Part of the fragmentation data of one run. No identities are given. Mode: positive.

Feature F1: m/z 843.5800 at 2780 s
184.0888:64 185.1647:36 198.9539:47 309.3793:33 329.3235:34 365.2440:47 438.4021:36 454.7193:39 483.3970:48 493.6028:30 541.4376:34 542.4127:57 583.5831:999 584.5951:51 603.4001:171 604.7962:34 651.5873:111 656.2720:131 657.5309:204 658.7391:701 660.1259:35 667.7921:48 676.5609:96 721.6915:48 729.8428:50 730.7786:37 742.4526:56 757.7793:36 758.6282:74 763.8712:33 783.5339:207 784.6416:48 785.5996:78 790.1605:34 799.5404:48 825.7416:312

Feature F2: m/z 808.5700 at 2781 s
184.0069:999 185.0214:198 186.0074:65 613.6285:24 623.5334:101 667.6388:22 790.6593:26

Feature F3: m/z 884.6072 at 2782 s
184.0719:176 184.1962:46 238.1396:46 265.7523:49 290.7252:57 348.7885:68 442.0194:46 462.8551:52 565.4906:50 691.1603:49 707.2031:47 797.5046:397 877.8722:50 884.6006:999

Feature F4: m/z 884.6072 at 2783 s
257.9669:658 321.8317:48 339.2024:46 346.7664:63 475.3216:47 483.9319:52 499.3224:61 580.4003:44 586.4457:79 588.5253:45 599.7981:85 600.4596:50 618.1415:64 623.6365:48 624.6006:44 627.6132:999 628.8064:92 685.6733:46 699.5415:449 726.6957:46 741.4438:59 742.5450:60 763.3401:49 772.4465:53 782.9911:106 783.6443:436 797.6414:993 802.6932:184 810.7924:61 824.6967:189 826.2939:185 829.6370:51 848.5995:169 852.6532:131 866.7284:422 867.6844:69

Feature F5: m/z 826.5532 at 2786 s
184.0592:180 222.0361:39 306.0154:52 307.0435:43 341.3953:38 343.2294:48 469.3874:36 496.4940:36 519.6042:29 536.3043:51 540.4520:36 604.6593:30 612.6323:33 622.8503:32 626.8582:34 627.6183:999 628.6022:26 631.8498:25 641.6250:500 642.5203:51 643.5624:60 653.5461:28 685.7847:52 724.5408:33 725.5985:121 739.6710:88 741.6949:205 745.8459:26 766.8206:97 767.5938:282 768.5658:69 783.6212:28 790.5294:69 807.8634:37 808.6298:447 809.6425:72

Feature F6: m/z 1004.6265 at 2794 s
278.0699:184 341.0669:128 377.3120:104 471.2358:105 586.4410:100 628.6699:123 649.3613:128 675.9939:144 699.0558:112 700.4098:152 716.6868:130 740.6550:127 752.6685:110 755.3875:106 758.5521:100 771.5476:99 772.7950:124 778.7369:178 791.8578:110 828.7241:229 884.7959:126 887.7856:170 916.8375:209 919.6514:204 922.3037:117 923.7241:99 928.8962:159 943.8116:122 944.6565:187 946.0190:103 946.7823:312 960.5475:180 968.4965:193 985.7778:166 986.8265:999 987.6846:247

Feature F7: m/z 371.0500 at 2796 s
128.9680:94 147.0861:95 194.9697:253 237.1317:35 241.1552:104 259.1444:357 268.2712:23 269.0109:39 286.9951:21 294.9693:134 311.1005:86 313.1573:52 325.2680:30 326.2793:38 329.0207:999 352.2822:39 353.0919:247 354.1386:34 355.0798:233

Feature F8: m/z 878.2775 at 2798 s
223.0597:20 266.9674:108 281.0883:191 297.1433:37 305.9809:48 341.0142:130 355.0728:999 356.2067:23 371.0341:272 429.0916:229 445.1273:260 463.2174:30 503.0989:224 519.0009:59 577.1672:107 579.2095:26 593.1892:60 693.4171:40 757.6376:28 776.7415:86 791.5992:230 793.6493:25 801.5734:26 814.1753:35 815.2291:381 818.7684:31 819.6500:170 833.6182:24 846.6243:22 859.7018:61 860.5657:107 861.5332:43

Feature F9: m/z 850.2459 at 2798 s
120.9657:199 124.0364:76 184.0723:171 222.0127:999 223.0165:130 224.0168:47 341.3032:20 342.3085:36 628.5331:34 629.5405:28 650.5179:75 651.5204:85

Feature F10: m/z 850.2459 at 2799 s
184.0709:53 221.9915:860 223.0812:165 224.0401:39 267.0202:75 281.0966:124 297.1448:42 341.1074:90 355.1082:731 356.0767:45 371.1610:274 429.1423:185 445.1507:310 503.1836:221 519.2727:104 575.6732:26 577.3409:148 593.3531:30 628.6719:154 629.7669:54 649.6869:62 650.6052:607 651.6550:156 665.5842:95 747.5756:86 748.5653:550 749.6885:229 763.6868:67 790.6812:57 791.5686:35 799.2333:39 813.9072:38 815.1588:999 816.1313:32 831.7633:83 832.8112:154

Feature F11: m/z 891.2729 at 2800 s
281.0258:134 283.1412:236 287.0355:239 522.7897:160 529.7274:161 559.2574:163 577.6095:158 606.3015:896 607.5588:352 627.6211:335 646.6930:180 663.2866:184 705.6272:553 728.6000:129 749.8110:164 778.7035:293 779.6227:188 789.6089:245 803.7402:999 804.6783:357 806.9288:230 808.5780:160 809.5558:129 817.8000:156 819.5054:162 827.7565:177 829.6973:269 831.0416:294 831.8805:328 832.5336:201 854.7896:146 855.7274:128 858.8525:532 859.5925:229 872.7572:570 873.7323:972

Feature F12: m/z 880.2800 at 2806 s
184.1147:65 222.9956:63 266.9597:141 268.0548:54 269.0930:96 280.9924:156 282.2025:102 283.0883:126 297.1426:107 341.0444:214 341.9973:65 342.9596:67 355.0852:999 356.0699:387 357.0611:902 371.1627:206 372.1937:138 373.1523:279 429.1464:211 430.1449:148 431.1588:246 445.2058:139 446.2014:225 447.1011:249 503.1670:233 504.1426:130 505.1948:293 521.1921:64 576.9489:57 577.6815:68 578.2935:62 579.2177:232 793.4846:437 816.6843:132 817.2961:802 861.6831:57

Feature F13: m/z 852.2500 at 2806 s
223.1390:22 266.9232:27 281.1405:78 282.1128:39 283.1272:42 341.0984:29 355.1014:350 356.0845:191 357.0608:232 371.1100:98 372.1816:53 373.0982:59 429.1902:69 430.2226:40 431.1525:74 445.2473:94 446.2268:54 447.2501:85 503.2383:79 504.2124:54 505.1898:119 519.3408:28 521.2816:29 577.2156:33 578.2841:31 579.2360:109 595.2701:28 793.6053:30 801.2788:24 814.7085:22 815.7874:43 817.1700:999

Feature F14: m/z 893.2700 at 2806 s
245.2519:203 321.1541:331 381.1939:199 439.8420:213 533.4089:323 564.3427:272 605.6750:272 608.2859:219 609.1729:448 611.4589:233 627.4937:315 631.4093:254 637.4457:217 641.5120:235 643.4742:782 653.6252:398 707.8126:210 747.5815:420 748.5581:302 752.8170:472 753.7006:818 781.5502:259 791.6897:215 805.5321:431 808.6016:999 814.8495:248 819.6744:270 832.9220:292 834.6617:255 835.7695:537 837.6779:777 845.5391:471 848.6859:217 874.7693:590 875.6052:995 884.2462:248

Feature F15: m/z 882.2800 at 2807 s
267.0611:121 281.1018:133 282.0902:119 283.0948:182 287.0159:91 355.1440:460 356.0662:449 357.1741:999 358.1403:292 359.1876:210 371.1288:110 372.1594:114 373.1715:331 430.1268:115 431.1957:231 432.1561:110 433.1931:169 446.1998:187 447.2236:210 448.1075:223 449.1298:103 503.1775:148 505.1333:137 523.3579:85 578.2343:131 579.1475:149 580.2122:102 581.2260:116 621.5178:134 794.6113:639 795.7068:551 818.4312:410 819.3250:978 823.6718:128 863.7615:118 864.7211:155

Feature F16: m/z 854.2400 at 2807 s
184.0400:67 268.0210:42 281.0347:42 283.0464:42 341.0686:52 355.1285:162 356.1586:156 357.0699:320 358.1062:144 359.0645:131 372.2199:39 373.1419:89 429.2481:51 430.1754:39 431.1288:105 433.3674:48 445.1093:42 447.2231:69 448.2508:48 449.2468:60 504.2072:49 505.1976:56 506.2483:64 507.2275:62 579.2659:47 581.1600:39 669.6012:60 767.6340:59 794.6953:78 795.6836:114 803.2177:47 817.1986:51 818.4331:230 819.2605:999 835.6918:41 836.5555:97

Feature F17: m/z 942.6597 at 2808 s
307.3201:153 389.3620:159 618.5056:176 628.7516:320 630.7547:137 644.6398:294 646.5156:291 649.4061:239 665.3762:142 671.6405:170 677.4806:156 682.7282:337 727.2627:156 730.5900:197 743.5143:183 760.8550:143 769.8090:143 771.7413:196 780.7046:230 797.6626:684 802.6807:537 812.4899:137 839.6476:156 841.6691:184 848.7202:197 854.7526:137 855.6616:468 857.6179:534 880.8358:239 882.5728:229 884.8560:328 898.5425:331 906.7740:525 910.4465:370 924.6837:999 925.6586:447

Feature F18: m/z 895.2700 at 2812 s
283.1275:186 446.2038:196 566.4045:212 593.8721:154 613.6309:535 615.4875:159 621.5432:162 626.4865:193 630.6382:226 635.5789:495 643.4550:182 651.5883:330 709.5837:267 710.6921:611 728.7937:156 755.7070:334 771.6267:161 778.5760:251 792.7689:254 793.6473:166 796.6051:392 807.6941:266 810.0570:480 832.7828:258 834.9324:648 835.6083:679 836.6498:659 837.7812:297 838.4968:999 839.6478:191 858.6460:179 859.6062:241 861.8478:168 863.8018:170 876.5615:464 877.5214:906

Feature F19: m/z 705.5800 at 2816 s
124.9993:36 184.0725:999 185.0761:246 186.0769:105

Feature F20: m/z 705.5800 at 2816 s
184.0223:999 184.9865:318 185.9904:115 687.6019:175

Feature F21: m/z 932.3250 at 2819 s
286.9573:999 287.9493:135 348.1590:26 577.0962:37 627.6716:68 648.4160:63 668.6326:61 681.5978:36 716.5525:26 726.6670:47 728.7520:27 742.8651:28 759.5890:29 770.6953:37 772.8143:31 780.7052:25 786.6013:25 804.6726:35 806.7151:31 808.4927:39 813.4707:31 816.1080:25 838.7249:35 845.6598:30 847.4329:65 852.8540:27 869.7777:25 870.6198:31 872.6493:107 873.5359:69 874.6082:37 888.6715:36 896.6392:44 913.7174:46 914.7032:369 915.7145:43

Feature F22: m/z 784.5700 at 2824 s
184.0068:999 184.9742:213 185.9741:73 601.5842:26 643.5510:78 724.6049:65 725.5463:140 726.6090:144 741.4218:36 766.7711:33

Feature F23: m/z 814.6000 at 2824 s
184.0207:113 544.4036:75 627.6301:66 628.6684:75 629.6465:999 673.6139:317 755.6289:37 756.6296:88 782.7327:28 795.8978:24 796.6934:44

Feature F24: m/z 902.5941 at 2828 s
319.3176:119 320.0960:90 456.4055:71 470.5026:103 513.3689:91 517.3999:59 546.6329:55 603.7189:588 604.6010:999 624.7522:55 627.9138:68 642.6865:179 683.5526:71 684.4836:99 703.7872:66 717.5608:230 719.6411:153 726.5923:81 740.5505:90 756.7507:169 800.6112:130 815.6985:162 817.5334:56 818.7631:77 826.6072:241 838.4731:99 842.5616:410 843.5909:425 844.7184:149 857.8422:115 858.7490:107 866.6486:160 867.7760:83 870.5250:381 884.5291:947 885.6182:275

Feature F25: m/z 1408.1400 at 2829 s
685.7006:22 686.7233:24 703.6265:554 704.6285:999 705.6122:588 717.6781:31 718.6730:34 719.7084:29 886.7328:307 887.6913:671 888.6847:505

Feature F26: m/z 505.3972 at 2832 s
123.1642:44 151.1333:27 184.1900:25 211.1140:30 221.1288:55 271.2468:28 281.1053:115 282.0862:57 283.1425:181 290.2665:35 297.2946:31 299.1817:34 333.7014:66 342.4081:25 343.1436:40 389.4385:33 397.4182:25 403.2367:27 417.2907:170 423.3361:37 431.4484:92 434.3863:31 439.9659:33 442.4659:136 445.3611:64 446.4811:67 447.4188:146 459.3745:47 460.3968:409 470.5260:95 473.3214:45 487.3690:999 488.4997:295 489.2154:38 496.3656:27 497.4302:44

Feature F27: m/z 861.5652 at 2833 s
184.1074:92 258.0976:144 520.5581:65 549.6974:82 576.3057:89 603.6879:663 604.6732:235 654.6353:239 658.8099:76 672.9435:122 675.7245:117 676.6892:710 689.5800:62 725.6921:999 741.7838:77 749.4219:86 759.7708:153 760.7367:117 763.7419:315 767.6794:350 773.5969:170 774.6960:380 779.7332:85 785.5571:423 787.7129:117 800.7739:134 801.7163:162 802.7257:156 803.7762:89 815.7268:72 817.7051:77 825.7087:163 829.5762:181 842.6868:188 843.6890:962 844.8738:215

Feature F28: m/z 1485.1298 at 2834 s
703.6101:527 717.6211:33 780.6465:22 781.6759:51 782.6357:877 796.6711:76 964.8055:57 965.7194:999 966.5170:37

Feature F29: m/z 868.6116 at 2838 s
184.0421:91 257.9884:999 324.3394:175 361.2915:105 389.2003:98 405.4165:88 480.2629:106 497.2934:92 564.2495:256 570.3426:91 584.1462:105 603.7119:65 611.6125:889 627.6360:74 653.6741:144 661.7880:60 669.5631:62 683.5707:938 685.5410:63 701.4464:63 725.7029:177 726.5107:64 763.7413:95 767.6571:424 769.8263:119 770.5570:88 781.4379:111 805.6157:91 808.7048:75 809.6423:344 810.6921:250 832.6815:100 836.5634:119 850.0238:153 850.6993:475 851.7321:115

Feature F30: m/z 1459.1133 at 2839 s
702.9960:25 703.6242:486 717.6880:22 756.6055:879 770.6080:106 859.7811:20 880.6224:21 939.6804:999 940.6494:23

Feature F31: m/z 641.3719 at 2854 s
184.0504:32 194.9809:647 265.2751:30 269.2222:83 283.3318:74 285.3066:51 325.3915:58 339.2970:110 355.3573:999 356.3245:31 357.1393:45 361.0304:31 439.5300:43 467.2694:35 477.5480:33 496.5010:50 511.4669:66 527.5145:32 541.3702:38 542.4915:120 543.6283:62 559.5419:44 560.6775:100 565.4660:52 577.5374:104 578.4977:189 581.5204:72 582.5632:145 583.5723:130 595.6013:110 596.5851:154 605.0032:43 605.6400:31 622.3640:70 623.5526:418 624.5465:121

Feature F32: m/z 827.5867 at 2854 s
104.1064:126 124.9993:34 184.0723:999 185.0760:69 305.9789:337 306.9802:281 307.9792:174 542.4796:20 649.4718:20 650.4805:43

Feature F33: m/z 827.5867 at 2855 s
184.0777:207 206.0202:36 289.9788:35 305.9543:348 306.8884:340 307.9227:200 413.2975:42 525.3956:45 529.3350:75 572.4128:40 613.6609:36 628.7853:107 641.5144:42 642.6351:438 643.5354:100 645.6313:116 663.4344:43 707.5626:40 708.5529:95 709.6547:170 714.5460:37 724.6019:131 725.6029:76 726.7050:81 728.1715:35 733.5085:47 739.5695:43 751.6486:56 767.5275:294 768.4769:180 769.6733:587 771.7131:80 791.6410:159 809.5035:999 810.5870:267 817.0682:39

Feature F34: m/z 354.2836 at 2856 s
103.0795:999 175.1127:746 309.2808:20 337.2643:290

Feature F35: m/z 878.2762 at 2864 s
267.0394:67 281.0977:187 297.1594:69 341.0104:150 355.0624:999 355.8062:59 371.2456:195 429.1711:346 445.1558:323 503.1908:245 519.1438:57 568.5411:58 577.2701:80 594.3458:95 611.4369:59 614.6206:63 622.6133:66 652.7295:62 691.7859:75 693.6282:73 695.6553:177 776.5968:112 777.6877:75 781.1478:58 791.5499:248 815.2019:823 816.0312:59 817.6884:102 818.5286:166 819.6289:599 820.7308:60 842.7396:57 846.5896:121 859.9965:251 860.6655:352 861.7552:59

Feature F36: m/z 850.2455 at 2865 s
184.0316:114 266.9863:107 281.0652:88 297.1864:65 341.0648:76 355.0410:760 371.1013:344 429.1026:149 445.1849:209 503.0968:362 512.3106:515 566.3515:77 577.3187:155 651.8206:125 665.6290:360 667.5112:68 741.8220:77 748.5573:75 749.7520:65 762.7245:68 763.5776:258 776.1012:80 786.8199:96 790.6968:455 791.6812:112 792.6975:59 799.2938:85 804.4281:64 805.4989:82 813.5729:108 815.0775:999 817.6497:78 818.5521:99 831.7006:143 832.7396:420 838.0403:105

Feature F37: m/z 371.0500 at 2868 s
111.1156:23 128.9895:129 147.0663:84 195.0307:290 203.1042:26 241.1838:131 259.1282:438 268.3375:48 269.0218:35 286.9301:23 295.0710:132 311.1099:90 313.1365:24 325.3284:60 326.2584:45 329.0175:999 329.9630:42 353.0722:319 354.1819:43 355.1132:222 362.3245:140 363.0622:25

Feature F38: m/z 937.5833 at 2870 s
283.0791:930 283.7055:210 345.4077:179 436.2186:211 468.3430:287 493.3733:171 503.5313:271 504.2607:172 559.5166:238 600.4910:199 608.7349:187 629.7128:209 636.6445:169 648.8090:290 655.7657:732 677.6127:797 701.6566:839 725.6077:278 744.7443:284 779.7327:191 801.8092:327 805.5264:190 809.7871:206 813.4818:252 855.7639:170 856.6277:297 863.4299:192 866.8423:241 877.5448:700 881.1235:333 881.7366:446 889.6398:208 905.7515:640 907.2059:166 909.7594:172 919.8756:999

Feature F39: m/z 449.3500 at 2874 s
99.1073:219 141.0836:805 142.1223:725 143.1648:206 149.0811:71 150.0097:71 151.0361:34 167.0513:21 195.1400:35 253.2547:20 279.2701:23 287.8441:32 289.1051:366 290.1119:942 291.1321:999 292.0497:20 308.1789:331 309.2899:361 375.4230:36 389.3875:72 390.2702:27 391.3288:69 404.3615:94 431.3122:665 432.3378:90 433.1784:86

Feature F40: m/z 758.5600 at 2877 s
183.9987:999 184.9883:183 186.0444:73 281.0883:103 341.0960:21 429.1897:70 503.0049:113 698.6791:27 699.6232:64 740.9213:21

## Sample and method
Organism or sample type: Mus musculus
MS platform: LTQ Orbitrap Velos
Preparation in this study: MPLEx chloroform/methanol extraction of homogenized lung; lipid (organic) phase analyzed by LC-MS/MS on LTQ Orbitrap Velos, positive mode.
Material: lung
Time: 1 days
Method: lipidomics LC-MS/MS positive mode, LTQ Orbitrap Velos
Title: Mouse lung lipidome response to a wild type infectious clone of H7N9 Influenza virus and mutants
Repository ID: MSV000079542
